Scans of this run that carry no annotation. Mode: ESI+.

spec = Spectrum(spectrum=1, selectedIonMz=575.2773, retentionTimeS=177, mass=[575.2753,262.1151,136.0749,387.1974,573.2730,384.1496,87.1000,264.1327,381.6938,428.1942,215.1324,507.2309,213.0788,557.2305,158.0555,494.2348,129.0971,273.1710], int=[100,22,21,18,18,16,16,16,15,15,15,15,15,15,14,14,14,14])

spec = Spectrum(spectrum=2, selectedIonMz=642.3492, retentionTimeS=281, mass=[295.1640,136.0734,185.1610,217.1023,213.1564,86.0955,159.1122,331.8998,141.1018,631.3105,167.0799,229.1452,117.0991,114.9535,137.0763,216.1222,335.9101,417.2332], int=[100,82,28,21,19,18,18,16,15,15,15,15,14,14,14,14,14,14])

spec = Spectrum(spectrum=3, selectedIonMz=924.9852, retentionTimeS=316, mass=[922.0107,923.0131,765.6081,168.0304,305.9818,457.8949,212.9138,858.8805,771.8528,420.0399,731.4548,733.8762,759.3942,693.6340,724.0436,184.0820,198.9684,173.0537], int=[100,27,13,13,12,12,11,11,10,10,10,10,10,9,9,9,9,9])

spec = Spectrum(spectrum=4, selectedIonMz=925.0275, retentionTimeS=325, mass=[922.0104,923.0136,265.1064,766.7081,762.7171,440.2696,819.2769,366.2791,594.4005,843.7821,472.2601,242.1562,295.1636,293.1180,504.3451,277.1414,646.8640,677.0173], int=[100,26,9,9,8,8,7,7,7,7,6,6,6,6,6,6,6,6])

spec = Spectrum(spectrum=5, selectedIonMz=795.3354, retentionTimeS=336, mass=[409.1595,410.1644,129.0466,129.1008,636.8414,102.0501,415.2456,563.2487,691.6816,408.2993,171.0795,134.9978,411.1669,150.0545,212.9976,351.9419,532.2155,198.0439], int=[100,30,17,16,16,16,16,14,14,13,13,13,13,12,12,12,12,12])

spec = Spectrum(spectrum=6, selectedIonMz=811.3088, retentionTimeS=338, mass=[425.1367,426.1389,409.1615,427.1313,425.1848,289.1461,426.2315,192.9575,211.1450,462.3420,705.3103,402.1530,468.8964,498.1320,185.0866,520.8849,558.0713,664.7320], int=[100,39,25,16,16,11,11,10,10,10,10,10,10,10,9,9,9,9])

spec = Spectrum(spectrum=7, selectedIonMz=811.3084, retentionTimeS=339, mass=[425.1348,426.1387,427.1349,426.1981,254.8216,197.0913,409.1687,372.7833,427.2904,176.0689,378.0524,543.2518,121.9982,427.9893,677.9827,140.9980,346.2004,115.0815], int=[100,46,16,8,6,6,6,6,6,6,5,5,5,5,5,5,5,5])

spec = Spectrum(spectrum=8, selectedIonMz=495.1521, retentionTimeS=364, mass=[437.1942,303.1234,184.0794,233.0773,217.9294,205.0800,209.0476,277.0161,316.2059,198.9798,275.0246,438.1939,170.9914,269.0605,453.1518,266.1176,245.0793,206.0206], int=[100,27,15,15,15,14,14,14,13,12,12,10,10,10,10,9,9,9])

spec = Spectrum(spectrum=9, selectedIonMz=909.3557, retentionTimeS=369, mass=[437.1937,438.1963,495.1474,439.1985,499.1624,492.1345,497.1418,432.3923,215.1325,499.2062,473.1761,347.2513,453.6929,208.1687,491.1249,493.1399,496.1556,488.0279], int=[100,48,26,18,17,14,12,8,8,7,7,6,6,6,6,6,6,5])

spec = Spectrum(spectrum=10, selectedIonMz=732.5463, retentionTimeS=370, mass=[437.1966,184.0730,313.3252,316.2796,318.2988,261.2172,164.9267,685.0997,129.1031,425.2830,75.0886,321.3803,732.5405,175.1363,302.9776,470.6542,315.3065,362.1476], int=[100,45,40,31,28,20,19,19,18,18,17,17,17,17,17,17,16,16])

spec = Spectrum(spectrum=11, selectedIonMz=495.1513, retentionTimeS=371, mass=[437.1938,438.1967,89.0159,175.0284,307.9984,181.1083,398.0059,84.9575,489.7380,303.1266,343.2181,226.0383,435.2661,440.8747,333.1940,342.1068,175.1126,359.1691], int=[100,38,15,14,14,13,13,12,12,12,12,12,12,12,11,11,11,11])

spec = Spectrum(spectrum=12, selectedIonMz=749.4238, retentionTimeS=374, mass=[437.1919,438.1964,605.5471,316.1310,154.0525,294.9551,439.2128,126.9415,335.2202,391.7562,463.0216,632.3593,308.2946,485.2824,586.2038,604.5627,710.3553,177.0486], int=[100,29,16,15,15,15,14,13,13,12,12,12,12,12,12,12,12,11])

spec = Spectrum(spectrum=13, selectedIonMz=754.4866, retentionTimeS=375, mass=[437.1902,438.1996,439.1917,164.1233,358.9690,455.1714,293.1041,307.0915,533.3531,346.9881,564.0980,737.3147,129.0962,185.1648,84.0783,256.0920,366.2635,415.2089], int=[100,18,12,8,8,8,7,7,7,6,6,6,6,6,6,6,6,6])

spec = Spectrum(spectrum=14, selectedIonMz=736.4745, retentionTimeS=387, mass=[437.1935,184.0703,438.1980,439.1935,152.0680,358.9999,697.4562,286.3442,179.8985,158.0209,402.9710,266.1924,440.2408,615.2909,322.2714,282.2683,305.2104,488.7534], int=[100,29,24,10,8,8,8,8,8,7,7,7,7,7,6,6,6,6])

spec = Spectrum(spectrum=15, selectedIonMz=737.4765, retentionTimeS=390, mass=[437.1942,184.0741,438.1990,229.1185,324.1620,185.0748,178.1299,248.1231,272.0820,121.0954,441.0006,602.0886,536.8127,402.9075,243.2932,371.1696,439.1990,627.5112], int=[100,36,13,11,10,10,8,8,8,8,8,8,8,7,7,7,7,7])

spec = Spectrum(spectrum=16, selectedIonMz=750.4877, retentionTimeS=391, mass=[451.2087,452.2154,453.2138,185.0717,330.8832,394.0502,451.3043,502.3788,227.1397,463.9169,184.0763,621.3165,691.1653,371.1157,605.5554,205.0857,393.6675,356.3194], int=[100,29,15,14,13,13,13,12,12,12,11,11,11,11,11,10,10,10])

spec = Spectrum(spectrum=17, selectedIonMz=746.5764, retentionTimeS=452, mass=[184.0719,605.5408,603.5317,604.5331,606.5550,607.5596,458.9295,701.2100,123.1163,575.4877,267.2595,306.2760,86.0938,221.0808,256.1627,175.1470,363.2461,138.0545], int=[100,96,53,53,30,20,19,17,16,15,15,15,15,15,14,14,14,13])

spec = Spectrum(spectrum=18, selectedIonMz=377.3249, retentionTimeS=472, mass=[182.0806,195.0869,125.0005,93.0712,129.1054,136.9298,181.0416,264.2623,345.2355,196.2019,352.2667,196.0953,199.0637,133.0978,285.1846,293.1895,343.2291,347.9297], int=[100,78,60,58,56,56,56,56,52,51,51,50,48,47,46,45,45,45])

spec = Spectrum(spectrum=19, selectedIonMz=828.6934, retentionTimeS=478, mass=[184.0726,630.6138,264.2687,648.6306,139.9589,401.2607,293.2883,366.1689,532.3260,341.3351,535.1919,292.2611,552.5175,631.6188,639.2573,282.2748,165.1183,690.6315], int=[100,26,16,16,13,13,13,13,13,12,12,11,11,11,11,11,10,10])

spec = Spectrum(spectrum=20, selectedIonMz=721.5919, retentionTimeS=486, mass=[184.0716,578.5261,577.5186,542.4926,666.4838,576.5037,605.5406,216.1428,339.3000,99.0384,577.4061,190.1184,579.5309,86.1011,204.0876,95.0831,313.2751,140.0742], int=[100,27,20,11,11,10,10,10,10,9,9,8,8,7,7,7,7,7])

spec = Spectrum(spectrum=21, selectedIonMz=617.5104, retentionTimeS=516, mass=[617.5136,290.2121,382.2529,477.3581,614.5710,319.2069,184.0693,166.0803,136.1192,89.0572,505.2968,178.0926,322.2294,156.0616,290.2527,341.3116,402.9749,600.4502], int=[100,50,29,27,25,24,23,23,22,22,22,21,21,20,20,20,20,19])

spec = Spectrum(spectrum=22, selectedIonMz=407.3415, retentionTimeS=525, mass=[407.3412,184.0707,124.9982,182.0795,105.0725,184.8865,405.3270,167.0370,211.0438,95.0842,199.1056,117.0668,265.2682,182.1155,183.0879,272.0126,235.1025,315.2552], int=[100,15,13,12,9,9,8,8,8,7,7,7,7,7,6,6,6,6])

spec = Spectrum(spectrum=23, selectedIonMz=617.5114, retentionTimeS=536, mass=[617.5106,189.1603,339.3367,615.4044,579.5255,615.4497,277.0822,301.2136,369.3486,174.1303,600.4601,124.0888,184.0712,612.2720,264.2700,534.5487,313.2681,156.0752], int=[100,9,9,8,7,7,6,6,6,6,6,6,6,6,6,5,5,5])

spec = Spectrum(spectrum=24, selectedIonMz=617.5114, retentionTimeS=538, mass=[617.5095,579.5267,385.2722,81.0690,291.1884,271.1645,402.2252,174.0909,192.0090,149.1259,266.8769,274.0890,89.0554,131.0896,329.1751,264.2561,342.1181,520.3640], int=[100,13,10,9,9,9,9,9,8,8,8,8,8,8,7,7,7,7])

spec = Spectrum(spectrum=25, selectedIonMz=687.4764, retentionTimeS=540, mass=[687.4780,184.0724,685.4533,95.0436,90.9774,684.5963,221.1354,302.2278,619.5293,393.3720,437.1807,549.3669,335.2224,86.0883,525.3325,543.3774,576.1318,617.5122], int=[100,75,75,20,20,20,18,18,17,16,16,16,16,16,16,16,16,15])

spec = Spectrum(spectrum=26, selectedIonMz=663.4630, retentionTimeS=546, mass=[264.2668,661.4678,495.2758,381.2857,630.6034,295.2281,647.6117,282.2857,382.2937,496.2585,660.5258,184.8898,645.5236,58.0308,151.1089,520.5015,95.0826,179.1372], int=[100,31,28,21,19,16,15,15,14,14,14,13,13,13,13,13,13,13])

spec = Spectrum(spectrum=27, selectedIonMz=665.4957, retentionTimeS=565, mass=[665.4965,264.2675,663.4741,353.2286,607.3917,495.2675,265.2725,313.2740,522.5094,629.6053,409.2598,439.2057,354.2354,551.3267,656.6644,662.6118,239.2357,301.1709], int=[100,47,36,19,19,17,16,12,10,10,10,10,10,9,9,8,8,8])

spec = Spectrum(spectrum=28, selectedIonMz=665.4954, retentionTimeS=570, mass=[665.4955,264.2694,353.2289,409.2520,663.4746,551.3210,314.2737,265.2740,351.2110,607.4037,341.3069,410.2219,495.2667,279.2222,503.5013,95.0826,126.0696,282.2779], int=[100,10,9,5,4,3,3,3,3,3,2,2,2,2,2,2,2,2])

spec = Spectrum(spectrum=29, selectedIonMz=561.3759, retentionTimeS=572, mass=[561.3766,559.5262,264.2691,446.3476,516.3767,101.0687,208.1317,299.3248,375.2518,517.4298,298.1532,521.2806,167.0348,184.8922,559.5646,109.0549,149.0823,451.3889], int=[100,35,26,17,16,15,14,14,14,14,13,13,13,13,13,13,12,12])

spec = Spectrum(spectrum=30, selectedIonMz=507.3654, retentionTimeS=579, mass=[507.3651,313.2690,337.1282,327.2949,463.3530,195.0970,179.0755,146.0996,341.2984,132.1043,191.8051,473.6956,101.0706,240.8649,91.0532,456.0590,176.1111,488.3752], int=[100,16,9,9,9,9,9,9,8,8,8,8,8,8,8,8,8,8])

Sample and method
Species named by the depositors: Homo sapiens
MS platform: maXis
Preparation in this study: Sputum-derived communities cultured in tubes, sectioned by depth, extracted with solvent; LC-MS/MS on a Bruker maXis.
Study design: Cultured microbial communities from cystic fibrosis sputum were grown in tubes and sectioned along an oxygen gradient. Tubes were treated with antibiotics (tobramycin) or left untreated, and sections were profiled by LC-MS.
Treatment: tobramycin
Material: sputum culture section
Data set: 3D WinCF Tubes
MassIVE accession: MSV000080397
